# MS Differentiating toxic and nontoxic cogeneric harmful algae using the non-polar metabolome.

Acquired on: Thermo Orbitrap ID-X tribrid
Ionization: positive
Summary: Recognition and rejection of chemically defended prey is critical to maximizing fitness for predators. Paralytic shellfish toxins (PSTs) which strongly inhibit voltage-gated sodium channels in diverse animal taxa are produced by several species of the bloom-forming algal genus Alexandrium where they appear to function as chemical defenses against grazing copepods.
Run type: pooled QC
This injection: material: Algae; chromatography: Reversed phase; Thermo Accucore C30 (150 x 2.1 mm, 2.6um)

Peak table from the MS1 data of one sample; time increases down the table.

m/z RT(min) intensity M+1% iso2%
895.749 7.54 1.6e6 - -
960.859 7.54 1.4e6 67 36
934.844 7.54 1.4e6 49 -
1815.444 7.54 1.0e6 117 -
1841.459 7.54 1.0e6 126 -
1026.848 7.55 3.9e6 79 31
890.781 7.55 3.8e6 75 -
928.739 7.55 3.4e6 - -
1444.061 7.55 2.1e6 93 43
971.789 7.55 1.3e6 - -
1791.442 7.55 1.0e6 150 -
930.745 7.55 8.2e5 - -
948.859 7.55 7.9e5 59 -
945.764 7.56 4.1e6 23 -
864.765 7.56 3.0e6 88 -
1291.406 7.56 7.0e5 94 62
974.875 7.56 6.6e5 - -
493.408 7.56 5.7e5 - -
1451.402 7.57 2.0e6 142 -
1765.428 7.57 1.9e6 133 -
1470.077 7.57 1.7e6 110 42
1739.413 7.57 1.6e6 128 87
1044.802 7.57 1.3e6 68 25
848.734 7.57 1.2e6 57 -
173.448 7.57 1.1e6 - -
1871.483 7.57 9.1e5 116 -
1641.388 7.57 9.1e5 - -
1454.423 7.57 6.6e5 75 -
918.812 7.57 6.1e5 - -
1744.367 7.57 5.8e5 113 90
818.724 7.58 3.5e6 69 21
1689.397 7.58 1.8e6 145 98
980.770 7.58 1.5e6 71 -
896.769 7.58 1.2e6 - -
1563.350 7.58 1.2e6 84 69
1694.353 7.58 9.6e5 88 67
1475.200 7.58 7.2e5 102 -
1465.418 7.58 6.9e5 111 -
1720.367 7.58 6.4e5 - -
795.648 7.58 4.2e6 58 17
1663.382 7.58 3.5e6 123 72
1613.366 7.58 3.3e6 125 59
904.739 7.58 2.4e6 65 -
1618.321 7.58 1.4e6 105 65
1587.350 7.58 9.1e5 113 50
545.456 7.58 8.7e5 - -
495.441 7.58 8.6e5 - -
931.758 7.58 8.1e5 - -
1108.854 7.58 7.2e5 - -
861.637 7.58 6.8e5 63 -
1642.321 7.58 6.6e5 - -
1501.216 7.58 5.6e5 121 -
898.786 7.59 3.9e6 67 18
819.648 7.59 2.1e6 57 14
802.692 7.59 1.9e6 56 -
752.677 7.59 1.8e6 38 -
828.708 7.59 1.7e6 60 -
1637.366 7.59 1.6e6 125 105
726.661 7.59 1.5e6 54 -
846.754 7.59 1.5e6 - -
897.774 7.59 1.4e6 - -
1668.337 7.59 1.3e6 137 65
882.755 7.59 8.2e5 67 -
954.755 7.60 1.8e6 77 23
898.750 7.60 1.4e6 74 105
1407.138 7.60 1.0e6 82 43
812.734 7.60 7.7e5 64 -
1433.153 7.61 2.5e6 94 48
995.787 7.61 1.0e6 - -
832.697 7.61 8.9e5 56 -
1715.413 7.62 1.5e6 107 -
866.779 7.62 8.4e5 61 -
1721.372 7.62 7.3e5 87 -
823.823 7.63 1.7e6 78 -
1459.169 7.63 1.4e6 101 63
1515.232 7.63 1.2e6 126 72
1520.093 7.63 8.3e5 82 57
1798.410 7.63 6.0e5 - -
478.389 7.64 3.4e6 - -
736.718 7.64 2.3e6 50 -
837.839 7.64 1.6e6 47 -
920.771 7.65 2.8e6 92 -
996.801 7.65 2.7e6 85 23
1894.494 7.65 2.7e6 57 29
1767.442 7.65 1.9e6 101 -
1843.475 7.65 1.8e6 120 81
1489.216 7.65 1.7e6 79 51
1867.475 7.65 1.4e6 91 95
1456.036 7.65 1.2e6 53 -
948.801 7.65 1.1e6 - -
1920.510 7.65 7.4e5 - -
910.807 7.65 7.3e5 64 -
1436.163 7.65 6.7e5 - -
973.725 7.66 4.2e6 - -
1817.460 7.66 2.5e6 143 85
1496.093 7.66 1.5e6 103 48
1893.491 7.66 1.4e6 - -
1823.419 7.66 1.1e6 - -
1742.432 7.66 1.1e6 - -
1946.502 7.66 1.0e6 71 69
1899.450 7.66 9.7e5 44 -
1455.032 7.66 7.9e5 - -
1822.416 7.66 6.2e5 - -
1024.833 7.66 6.1e5 - -
1070.817 7.67 4.7e6 89 32
878.724 7.67 1.3e6 - -
1132.854 7.67 1.1e6 - -
772.649 7.67 7.8e5 - -
1365.425 7.67 6.2e5 - -
458.421 7.67 5.5e5 - -
1120.833 7.68 2.8e6 91 36
1458.077 7.68 1.2e6 131 -
778.692 7.68 1.1e6 51 -
1569.490 7.68 1.1e6 99 64
1772.398 7.68 7.7e5 117 58
930.755 7.68 7.5e5 - -
1484.092 7.68 7.4e5 127 -
1568.489 7.69 6.8e5 - -
872.770 7.69 6.2e5 - -
821.663 7.69 4.5e6 55 14
847.679 7.69 3.4e6 58 16
845.733 7.69 2.5e6 17 -
1525.421 7.69 1.3e6 118 -
1641.397 7.69 1.2e6 - -
1646.352 7.69 7.2e5 96 -
1366.423 7.69 5.6e5 48 96
1433.015 7.70 4.6e6 84 45
1572.124 7.70 3.4e6 103 56
1667.413 7.70 1.3e6 119 68
1133.857 7.70 1.2e6 - -
1038.885 7.70 1.1e6 58 -
1546.109 7.70 9.1e5 76 -
1616.385 7.70 7.5e5 51 -
788.749 7.70 7.2e5 45 -
753.695 7.70 6.7e5 - -
1722.383 7.70 6.4e5 99 -
1717.429 7.71 1.9e6 148 87
949.726 7.71 1.7e6 49 35
1743.444 7.71 1.7e6 150 68
890.781 7.71 9.5e5 - -
752.692 7.71 8.0e5 - -
898.787 7.71 7.1e5 - -
854.724 7.72 2.1e6 - -
974.817 7.72 2.0e6 84 -
1793.457 7.72 1.4e6 127 -
824.734 7.72 7.3e5 - -
573.488 7.72 7.1e5 - -
1028.864 7.73 3.6e6 70 27
1769.458 7.73 3.5e6 102 62
902.760 7.73 2.1e6 70 -
1825.435 7.73 1.5e6 56 -
940.797 7.73 1.1e6 41 -
960.802 7.73 9.4e5 62 -
1895.506 7.74 3.9e6 175 98
998.798 7.74 1.8e6 - -
665.587 7.74 6.3e5 - -
1845.490 7.75 3.4e6 90 72
824.771 7.75 3.1e6 49 22
947.779 7.75 2.6e6 57 18
173.448 7.75 2.0e6 - -
1024.833 7.75 1.8e6 80 -
1972.542 7.75 1.6e6 49 -
850.786 7.75 1.5e6 64 -
1642.401 7.75 1.5e6 - -
880.739 7.75 1.5e6 87 -
895.815 7.75 8.4e5 - -
844.740 7.75 6.6e5 - -
796.740 7.75 6.4e5 - -
1919.506 7.76 4.7e6 162 109
1945.522 7.76 3.4e6 148 90
999.741 7.76 3.0e6 61 22
836.771 7.76 2.7e6 59 23
1022.817 7.76 2.1e6 65 -
173.449 7.76 1.6e6 - -
855.727 7.76 1.5e6 - -
1692.416 7.76 1.4e6 - -
1021.797 7.76 1.2e6 84 -
745.632 7.76 1.2e6 50 -
956.771 7.76 1.1e6 89 -
973.805 7.76 1.0e6 - -
894.812 7.76 8.9e5 - -
1874.446 7.76 7.9e5 169 -
623.504 7.76 7.6e5 - -
959.782 7.76 7.3e5 - -
1435.158 7.77 9.4e5 50 -
1900.462 7.77 6.6e5 78 53
990.703 7.77 6.2e5 - -
771.648 7.77 6.1e5 - -
1134.870 7.78 2.5e6 103 48
986.817 7.78 1.3e6 92 -
1500.115 7.78 8.7e5 - -
931.758 7.78 7.1e5 - -
1050.848 7.78 6.9e5 98 -
1446.077 7.78 6.6e5 - -
1824.431 7.79 8.7e5 - -
1439.444 7.79 8.0e5 88 60
1010.817 7.79 7.7e5 85 -
896.770 7.80 2.7e6 - -
795.718 7.80 1.8e6 - -
914.808 7.80 1.6e6 - -
